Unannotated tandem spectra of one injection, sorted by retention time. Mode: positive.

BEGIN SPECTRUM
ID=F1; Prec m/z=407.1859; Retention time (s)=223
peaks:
- 138.9973; 527
- 140.1425; 419
- 164.9184; 405
- 226.0008; 473
- 251.0553; 351
- 274.8928; 419
- 301.7893; 311
- 308.9894; 540
- 309.3499; 675
- 328.8500; 311
- 332.1754; 486
- 334.8289; 797
- 336.2874; 149
- 338.7704; 297
- 341.8768; 486
- 346.8596; 635
- 347.1636; 473
- 349.1852; 905
- 350.1965; 338
- 354.8680; 338
- 357.3470; 608
- 361.4449; 513
- 363.1801; 689
- 378.7903; 500
- 389.1493; 486
- 391.1819; 513
- 401.0379; 608
- 407.1901; 999
END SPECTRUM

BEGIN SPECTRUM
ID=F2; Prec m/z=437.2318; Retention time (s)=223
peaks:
- 116.0726; 129
- 152.0539; 151
- 183.1458; 162
- 206.1971; 137
- 210.0737; 169
- 225.0385; 97
- 230.0858; 122
- 230.9864; 183
- 257.9586; 75
- 260.7698; 108
- 280.0852; 86
- 285.8643; 137
- 286.8714; 104
- 291.1859; 122
- 297.8845; 144
- 308.2552; 122
- 313.2341; 151
- 316.8624; 79
- 318.8639; 72
- 319.8136; 122
- 332.8689; 172
- 360.8550; 126
- 376.3656; 115
- 379.8450; 86
- 381.8688; 140
- 382.8302; 144
- 389.0631; 122
- 392.0409; 176
- 394.8242; 140
- 398.8687; 104
- 400.8348; 140
- 419.2247; 122
- 422.2869; 162
- 434.2942; 115
- 435.1906; 147
- 437.2329; 999
END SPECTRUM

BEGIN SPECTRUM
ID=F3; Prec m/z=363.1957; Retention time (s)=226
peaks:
- 106.0689; 182
- 150.1649; 264
- 152.0882; 194
- 157.9839; 288
- 170.0313; 247
- 170.8785; 288
- 183.1484; 88
- 188.9528; 264
- 218.0585; 235
- 221.1201; 188
- 233.0357; 147
- 236.1300; 165
- 237.1466; 264
- 238.8908; 241
- 249.9055; 123
- 255.8083; 53
- 261.0108; 118
- 272.1698; 247
- 272.2196; 65
- 274.1145; 159
- 288.8570; 276
- 291.9300; 188
- 298.8229; 88
- 298.8814; 264
- 330.3822; 282
- 339.2180; 241
- 341.2368; 217
- 344.8015; 176
- 363.1952; 999
END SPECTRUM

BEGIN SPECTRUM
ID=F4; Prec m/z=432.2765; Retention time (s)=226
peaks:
- 107.0861; 380
- 133.0864; 999
- 134.0854; 221
- 163.0781; 292
- 175.9028; 336
- 178.0502; 168
- 251.1216; 300
- 252.0371; 310
- 265.0687; 168
- 268.1627; 300
- 296.8650; 221
- 302.8519; 239
- 310.8291; 44
- 339.0417; 256
- 346.9561; 398
- 364.4407; 97
- 377.8304; 371
- 389.8604; 398
- 395.2158; 248
- 396.8318; 239
- 412.8102; 186
END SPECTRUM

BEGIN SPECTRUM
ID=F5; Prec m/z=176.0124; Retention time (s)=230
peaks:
- 94.9017; 400
- 96.9348; 345
- 106.9953; 536
- 110.9723; 191
- 116.9273; 327
- 118.9637; 427
- 120.9212; 327
- 120.9530; 309
- 123.9982; 145
- 130.0571; 327
- 134.9416; 309
- 137.9688; 372
- 138.9515; 736
- 139.9515; 390
- 140.9611; 336
- 156.9609; 999
- 157.9612; 318
- 158.9705; 363
- 161.0431; 73
- 162.9532; 272
- 170.9615; 309
- 173.9859; 518
END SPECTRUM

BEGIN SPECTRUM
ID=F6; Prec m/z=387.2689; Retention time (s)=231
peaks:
- 68.0464; 264
- 134.9415; 235
- 141.0769; 253
- 167.0465; 200
- 178.1237; 511
- 178.1481; 452
- 205.1301; 999
- 205.1689; 288
- 206.1273; 264
- 225.0409; 264
- 244.9426; 247
- 249.0844; 206
- 252.7449; 106
- 256.8658; 247
- 257.0764; 123
- 257.9068; 317
- 276.8726; 217
- 277.7576; 76
- 288.9071; 182
- 292.8858; 212
- 302.8928; 135
- 306.8687; 112
- 310.8600; 300
- 315.1632; 223
- 317.6593; 112
- 318.9022; 259
- 327.1551; 212
- 328.8746; 123
- 331.2178; 41
- 334.8829; 270
- 341.1809; 241
- 356.7784; 229
- 365.9118; 264
- 367.8066; 212
- 382.9149; 159
- 384.2091; 264
END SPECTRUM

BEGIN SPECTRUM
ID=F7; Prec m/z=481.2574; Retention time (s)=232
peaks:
- 113.0219; 43
- 127.0915; 50
- 141.0865; 52
- 172.9059; 51
- 201.1265; 38
- 218.0553; 48
- 236.1450; 45
- 237.7873; 7
- 238.0115; 52
- 251.0172; 50
- 277.1014; 32
- 299.1530; 39
- 310.9585; 42
- 311.1375; 46
- 311.9315; 31
- 313.3181; 14
- 327.2273; 33
- 373.2090; 46
- 377.8569; 57
- 378.8209; 39
- 388.8780; 30
- 394.2226; 70
- 420.1374; 43
- 423.2029; 37
- 430.2791; 34
- 441.3193; 18
- 479.2705; 25
- 481.2616; 999
END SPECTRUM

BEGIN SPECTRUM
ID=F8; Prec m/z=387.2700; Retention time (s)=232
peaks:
- 121.0395; 135
- 125.0400; 165
- 141.1006; 77
- 178.1189; 246
- 179.1246; 182
- 186.9252; 121
- 194.9059; 178
- 196.0106; 101
- 203.0634; 178
- 205.1307; 999
- 206.1282; 98
- 207.9526; 44
- 220.8772; 104
- 223.1341; 158
- 269.1313; 145
- 274.8661; 91
- 278.1129; 114
- 282.8865; 98
- 284.8820; 81
- 302.8653; 135
- 306.0710; 91
- 313.8327; 44
- 316.3943; 124
- 323.2250; 98
- 328.8857; 104
- 356.8727; 91
END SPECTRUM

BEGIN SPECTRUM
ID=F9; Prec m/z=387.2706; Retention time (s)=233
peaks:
- 132.8665; 150
- 178.1183; 102
- 186.2265; 116
- 195.0366; 126
- 196.1306; 88
- 205.0153; 166
- 205.1296; 999
- 206.1340; 224
- 207.1440; 116
- 208.0933; 82
- 217.0807; 163
- 238.8691; 48
- 239.9809; 82
- 256.8884; 160
- 280.8849; 82
- 280.9516; 136
- 300.0592; 109
- 308.8597; 153
- 310.8744; 166
- 313.1985; 95
- 314.8245; 146
- 320.8748; 150
- 321.1636; 150
- 326.2596; 122
- 328.8894; 238
- 329.2072; 102
- 332.0882; 116
- 336.9153; 126
- 347.7681; 109
END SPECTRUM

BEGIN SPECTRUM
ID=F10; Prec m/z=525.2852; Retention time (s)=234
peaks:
- 165.0384; 44
- 249.1318; 72
- 253.0934; 119
- 275.0774; 105
- 277.1015; 56
- 297.0705; 168
- 305.1559; 93
- 337.9171; 105
- 344.8013; 26
- 367.1775; 68
- 371.1049; 98
- 371.8952; 21
- 384.2524; 51
- 397.9266; 58
- 398.8681; 65
- 401.8033; 93
- 422.4458; 88
- 450.9131; 72
- 465.8061; 147
- 469.4259; 54
- 472.3630; 51
- 476.2514; 82
- 509.0993; 98
- 520.6658; 51
- 520.7521; 49
- 523.2397; 49
- 525.2867; 999
END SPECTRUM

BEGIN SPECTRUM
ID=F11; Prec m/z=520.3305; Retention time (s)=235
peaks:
- 89.0592; 161
- 117.0868; 251
- 133.0863; 999
- 143.8782; 99
- 154.0953; 161
- 177.1111; 156
- 182.9840; 246
- 197.1270; 156
- 224.1940; 156
- 306.8447; 185
- 320.8748; 151
- 335.1822; 170
- 337.1967; 256
- 339.1843; 199
- 342.8784; 109
- 360.3406; 189
- 363.6732; 90
- 382.6934; 194
- 391.8237; 185
- 416.4454; 52
- 421.9756; 137
- 422.0165; 99
- 438.1682; 57
- 452.8764; 185
- 473.7484; 175
- 499.8231; 128
- 506.1933; 151
END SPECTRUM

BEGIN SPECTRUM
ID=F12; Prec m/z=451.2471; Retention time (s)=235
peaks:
- 117.0782; 270
- 141.9864; 229
- 162.0298; 120
- 178.1085; 208
- 205.1341; 354
- 234.1490; 114
- 234.8989; 140
- 238.8783; 177
- 239.0568; 161
- 256.0374; 47
- 258.1022; 156
- 259.7677; 83
- 263.1406; 260
- 264.3172; 239
- 265.2240; 31
- 282.3246; 245
- 285.1106; 140
- 296.8647; 146
- 302.1973; 203
- 302.9625; 245
- 305.0343; 208
- 335.8165; 234
- 351.8745; 140
- 356.9180; 239
- 359.2343; 166
- 378.8599; 193
- 413.2953; 182
- 439.8656; 156
- 446.8647; 135
- 448.3934; 99
- 449.2039; 166
- 449.2789; 203
- 451.2491; 999
END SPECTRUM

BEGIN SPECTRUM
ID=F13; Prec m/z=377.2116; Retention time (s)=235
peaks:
- 177.0317; 300
- 190.8920; 183
- 202.8749; 333
- 205.1350; 258
- 214.9131; 266
- 217.1013; 316
- 230.8954; 241
- 232.8928; 350
- 232.9445; 316
- 243.1208; 391
- 244.9990; 291
- 255.0891; 308
- 258.0958; 183
- 273.9232; 233
- 274.0715; 258
- 281.9468; 308
- 288.1533; 433
- 289.1478; 258
- 308.9018; 383
- 315.8991; 341
- 331.8163; 308
- 332.1826; 208
- 355.3817; 325
- 358.3145; 408
- 358.8949; 325
- 377.2140; 999
END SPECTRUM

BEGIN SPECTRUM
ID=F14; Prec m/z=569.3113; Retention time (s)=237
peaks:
- 122.9908; 17
- 187.0940; 135
- 226.1503; 66
- 226.9472; 80
- 306.8551; 108
- 357.8887; 132
- 390.9730; 191
- 393.4722; 132
- 404.0567; 94
- 404.7932; 135
- 419.3247; 173
- 420.7865; 160
- 426.8510; 118
- 427.8097; 97
- 434.8039; 87
- 442.2984; 76
- 452.8085; 156
- 462.8509; 101
- 467.9565; 212
- 489.1869; 101
- 499.7117; 90
- 506.6770; 52
- 534.9050; 135
- 553.1871; 125
- 569.3148; 999
END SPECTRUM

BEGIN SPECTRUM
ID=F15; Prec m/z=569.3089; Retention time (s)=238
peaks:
- 199.1809; 77
- 233.0448; 56
- 242.0019; 82
- 272.8768; 54
- 281.1320; 62
- 287.0600; 114
- 288.9110; 82
- 320.8536; 69
- 325.1391; 58
- 360.1556; 82
- 380.2483; 122
- 392.8450; 56
- 408.8362; 47
- 440.2291; 97
- 452.9444; 88
- 457.3139; 77
- 470.8288; 80
- 487.0237; 101
- 497.8184; 92
- 506.7938; 49
- 526.8111; 52
- 537.1865; 84
- 541.3789; 67
- 553.1407; 30
- 569.3136; 999
END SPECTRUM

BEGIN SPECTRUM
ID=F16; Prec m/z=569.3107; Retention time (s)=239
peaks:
- 107.9612; 23
- 209.1544; 19
- 275.1206; 21
- 280.8418; 24
- 289.9880; 21
- 295.2006; 25
- 296.1452; 19
- 319.1589; 28
- 345.0050; 22
- 346.4113; 24
- 346.7744; 24
- 367.8380; 23
- 371.4505; 22
- 384.8266; 19
- 389.2947; 32
- 420.8482; 19
- 424.8347; 23
- 428.8194; 32
- 431.3250; 25
- 431.7095; 27
- 436.8530; 21
- 436.9653; 18
- 449.8279; 19
- 449.8955; 23
- 454.9463; 20
- 462.8729; 19
- 470.0433; 19
- 471.1813; 22
- 472.4068; 19
- 474.8109; 19
- 498.2450; 20
- 501.7879; 25
- 509.2929; 31
- 559.3469; 24
- 567.3308; 25
- 569.3151; 999
END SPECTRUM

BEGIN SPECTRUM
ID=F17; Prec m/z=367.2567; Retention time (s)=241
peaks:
- 98.0966; 108
- 127.0446; 163
- 134.9418; 114
- 153.0495; 86
- 156.1455; 173
- 167.1266; 139
- 168.9921; 77
- 183.1417; 108
- 185.1140; 999
- 186.0692; 49
- 186.1173; 136
- 187.1051; 136
- 187.7754; 59
- 205.1311; 250
- 206.1284; 145
- 217.1307; 86
- 223.1404; 99
- 224.0005; 99
- 252.8847; 108
- 269.9518; 68
- 290.9820; 111
- 291.0974; 59
- 291.1653; 68
- 318.8531; 139
- 348.8568; 160
- 365.1895; 142
END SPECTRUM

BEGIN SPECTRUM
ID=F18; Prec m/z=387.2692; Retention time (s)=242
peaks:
- 62.0537; 111
- 89.0612; 88
- 144.9212; 86
- 148.0602; 98
- 166.8823; 60
- 172.0593; 75
- 178.1183; 492
- 179.1306; 66
- 192.9245; 66
- 196.1281; 137
- 205.1298; 999
- 206.0857; 86
- 206.1362; 130
- 211.9362; 62
- 223.1375; 71
- 254.8861; 64
- 260.1981; 43
- 270.9275; 51
- 274.8930; 58
- 275.1967; 75
- 282.0441; 92
- 282.8804; 64
- 283.0076; 69
- 320.8895; 54
- 325.9402; 60
- 336.9195; 51
- 341.9139; 68
- 348.1288; 45
END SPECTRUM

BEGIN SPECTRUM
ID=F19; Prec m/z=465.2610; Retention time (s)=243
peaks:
- 112.0740; 726
- 141.0182; 854
- 156.0636; 799
- 164.9211; 527
- 179.1010; 509
- 191.0821; 563
- 192.0849; 490
- 199.1389; 236
- 206.0886; 618
- 211.1512; 654
- 227.1425; 654
- 268.9457; 999
- 281.1422; 636
- 285.1043; 545
- 290.8939; 872
- 309.2661; 926
- 312.9524; 400
- 319.2444; 490
- 327.2208; 854
- 335.0879; 854
- 337.2522; 836
- 340.2046; 363
- 350.8824; 490
- 370.8525; 672
- 383.0406; 744
- 385.9991; 744
- 405.7996; 799
- 405.8798; 382
- 412.2742; 872
- 423.1382; 781
- 428.8567; 509
- 436.2502; 236
- 441.2407; 527
- 461.4524; 581
- 463.2163; 872
- 463.2543; 708
END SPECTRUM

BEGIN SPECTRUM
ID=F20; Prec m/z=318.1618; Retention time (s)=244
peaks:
- 127.0357; 363
- 129.0696; 464
- 133.0618; 494
- 134.1131; 545
- 143.0011; 363
- 144.0886; 434
- 157.0997; 192
- 164.9364; 474
- 178.1174; 787
- 179.1223; 706
- 182.0565; 434
- 188.8983; 444
- 198.0002; 424
- 205.1294; 999
- 205.1610; 555
- 206.1273; 656
- 206.1486; 545
- 206.9639; 383
- 207.1042; 383
- 212.9221; 383
- 218.1528; 404
- 230.8927; 242
- 232.9144; 383
- 234.9663; 373
- 246.9754; 484
- 253.1350; 353
- 256.8218; 212
- 265.9348; 414
- 268.9247; 494
- 273.1192; 131
- 279.2032; 282
- 298.1850; 545
- 304.9200; 333
- 315.6625; 242
- 316.1421; 232
- 316.1952; 464
END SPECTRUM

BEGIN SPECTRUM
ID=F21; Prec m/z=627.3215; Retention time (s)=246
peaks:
- 159.0866; 555
- 283.0107; 710
- 385.4709; 333
- 395.9400; 644
- 400.8465; 621
- 423.2237; 755
- 432.7811; 999
- 436.9900; 599
- 441.8299; 666
- 450.7569; 555
- 462.0464; 621
- 494.7100; 755
- 509.0052; 910
- 528.5668; 133
- 536.1305; 111
- 568.7679; 577
- 573.0624; 888
- 580.8843; 599
- 604.0806; 799
- 612.7411; 511
- 625.2450; 666
- 625.3147; 755
- 625.3595; 910
- 627.3192; 977
END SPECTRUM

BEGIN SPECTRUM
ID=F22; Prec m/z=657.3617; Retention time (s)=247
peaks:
- 133.8753; 48
- 173.7971; 58
- 227.1363; 69
- 308.8739; 66
- 394.1835; 53
- 402.8415; 69
- 404.8455; 39
- 444.8727; 40
- 452.7029; 47
- 457.8205; 58
- 463.7895; 48
- 484.4179; 71
- 494.2984; 82
- 495.7643; 79
- 515.6234; 27
- 518.8011; 55
- 528.7361; 58
- 537.1265; 42
- 538.2065; 71
- 610.3047; 27
- 654.3688; 40
- 655.0360; 34
- 655.3672; 31
- 655.5379; 39
- 657.3678; 999
END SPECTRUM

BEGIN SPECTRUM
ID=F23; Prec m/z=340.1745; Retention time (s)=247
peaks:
- 105.0648; 468
- 133.0865; 640
- 156.1032; 406
- 165.0206; 640
- 201.1408; 343
- 205.1294; 718
- 230.2517; 234
- 230.2758; 390
- 232.8382; 468
- 238.8754; 531
- 242.9813; 702
- 245.0302; 578
- 252.9606; 640
- 253.1062; 468
- 253.9524; 999
- 259.8993; 484
- 262.1472; 484
- 262.8986; 609
- 276.9227; 375
- 278.1862; 515
- 278.8904; 515
- 288.7047; 312
- 296.9266; 578
- 312.8958; 297
- 340.1710; 827
END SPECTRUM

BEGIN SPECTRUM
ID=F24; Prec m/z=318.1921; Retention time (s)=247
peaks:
- 105.0689; 286
- 120.1194; 219
- 121.9918; 265
- 141.0700; 182
- 146.1024; 208
- 147.1218; 265
- 166.9053; 104
- 178.1139; 250
- 183.0326; 146
- 185.1173; 338
- 205.1292; 999
- 206.1427; 135
- 207.8724; 229
- 212.1384; 83
- 223.1433; 135
- 238.8828; 281
- 254.9176; 146
- 259.1778; 265
- 261.9442; 224
- 267.1076; 172
- 274.0222; 161
- 298.9158; 208
- 304.1451; 125
- 316.1893; 187
- 316.6709; 161
END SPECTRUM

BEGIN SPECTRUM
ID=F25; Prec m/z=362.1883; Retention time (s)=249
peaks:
- 95.8602; 298
- 99.0412; 204
- 134.0877; 214
- 146.0928; 209
- 156.1157; 194
- 156.1384; 774
- 159.0641; 272
- 164.0428; 209
- 178.0555; 209
- 178.1644; 199
- 181.8873; 188
- 183.1490; 717
- 190.9444; 157
- 236.8432; 209
- 245.1300; 199
- 250.2140; 204
- 256.0662; 204
- 262.9212; 241
- 267.1076; 214
- 276.1152; 199
- 278.9403; 188
- 285.1181; 209
- 285.9146; 183
- 304.9789; 183
- 310.8957; 288
- 335.1569; 188
- 338.9207; 183
- 347.1970; 199
- 355.8961; 293
- 358.2506; 178
- 362.1895; 999
END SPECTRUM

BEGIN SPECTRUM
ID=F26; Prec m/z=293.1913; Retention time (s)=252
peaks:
- 129.0218; 134
- 137.0446; 134
- 138.0671; 170
- 138.1311; 180
- 140.1400; 157
- 152.9484; 174
- 156.1371; 294
- 160.1333; 137
- 175.1115; 134
- 184.1189; 144
- 193.0430; 167
- 193.1242; 488
- 194.0860; 464
- 195.0838; 130
- 202.1285; 197
- 207.1267; 150
- 212.0939; 802
- 213.0971; 140
- 220.1270; 177
- 229.0088; 127
- 230.1046; 999
- 232.1157; 164
- 236.8920; 147
- 237.1586; 137
- 239.0536; 130
- 241.8840; 144
- 242.1162; 137
- 248.0867; 174
- 248.1102; 284
- 249.1129; 147
- 257.1161; 267
- 275.1268; 127
- 276.0421; 167
END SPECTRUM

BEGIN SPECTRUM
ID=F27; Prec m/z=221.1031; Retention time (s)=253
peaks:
- 91.1279; 143
- 96.9976; 158
- 107.0571; 219
- 113.0240; 275
- 116.9253; 173
- 129.0196; 433
- 129.8484; 112
- 132.9054; 153
- 136.9246; 168
- 140.0293; 199
- 151.0172; 178
- 153.0545; 199
- 154.0606; 122
- 157.0620; 173
- 158.0463; 209
- 164.0834; 163
- 168.9221; 194
- 171.0702; 999
- 175.0667; 199
- 175.1141; 189
- 182.0455; 168
- 185.0630; 209
- 189.0812; 173
- 189.1880; 92
- 190.9222; 168
- 193.0746; 224
- 194.0611; 184
- 194.0898; 102
- 196.1249; 143
- 196.9146; 224
- 212.0968; 627
END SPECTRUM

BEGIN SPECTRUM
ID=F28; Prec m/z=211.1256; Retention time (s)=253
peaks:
- 98.9817; 458
- 104.9668; 624
- 106.9768; 347
- 110.9765; 527
- 115.9673; 541
- 116.9318; 569
- 117.9455; 236
- 121.0263; 513
- 122.9698; 500
- 125.9889; 624
- 131.0806; 472
- 135.9563; 874
- 139.0511; 458
- 140.9565; 611
- 143.0842; 430
- 147.9122; 583
- 148.0623; 624
- 149.0327; 319
- 150.9610; 597
- 153.0715; 486
- 155.9365; 444
- 156.9796; 402
- 158.9735; 527
- 166.9566; 458
- 170.9303; 250
- 171.0527; 500
- 175.1141; 527
- 176.0663; 513
- 176.9760; 708
- 177.0448; 166
- 183.0755; 999
- 189.0758; 486
- 194.0858; 527
- 194.8976; 375
- 194.9559; 389
- 196.9146; 458
END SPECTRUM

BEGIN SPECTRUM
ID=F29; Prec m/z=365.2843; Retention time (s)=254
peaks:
- 56.0536; 237
- 100.0729; 572
- 105.9399; 164
- 156.1381; 342
- 157.1470; 217
- 158.0491; 223
- 179.2261; 263
- 183.1484; 999
- 184.1519; 184
- 184.1768; 85
- 185.1169; 283
- 185.2014; 99
- 187.9965; 46
- 205.1351; 638
- 206.1371; 158
- 208.1050; 243
- 215.0913; 315
- 217.0692; 191
- 242.1413; 230
- 252.9164; 184
- 253.8923; 204
- 258.1120; 289
- 259.0979; 256
- 277.1217; 243
- 278.8972; 296
- 294.8998; 230
- 299.7183; 204
- 306.8723; 217
- 317.0254; 151
- 318.8745; 256
- 322.2065; 210
- 331.8782; 256
- 345.2158; 296
END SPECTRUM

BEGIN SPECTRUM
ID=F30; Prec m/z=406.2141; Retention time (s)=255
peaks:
- 133.0823; 57
- 134.0840; 39
- 138.9082; 36
- 144.0795; 53
- 166.0886; 35
- 221.1053; 29
- 227.1173; 31
- 245.0521; 35
- 277.8809; 35
- 287.1511; 31
- 291.1925; 46
- 298.9606; 31
- 299.1946; 30
- 300.8461; 39
- 308.8774; 35
- 309.0104; 29
- 309.2904; 41
- 321.8492; 32
- 326.0909; 34
- 342.7975; 33
- 347.1006; 29
- 353.2799; 38
- 354.8305; 34
- 359.3704; 44
- 363.1005; 30
- 365.9202; 36
- 370.8944; 34
- 371.3622; 31
- 381.8686; 46
- 384.8656; 32
- 386.1826; 39
- 403.7068; 142
- 404.1770; 30
- 404.2170; 30
- 406.2157; 999
END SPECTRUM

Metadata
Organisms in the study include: Acropora, Porites
Instrument: maXis
This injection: transect sample: C; material: coral or algae tissue disc; method: maXis qTOF positive mode; extract: 70% methanol; setting: Flint island
Data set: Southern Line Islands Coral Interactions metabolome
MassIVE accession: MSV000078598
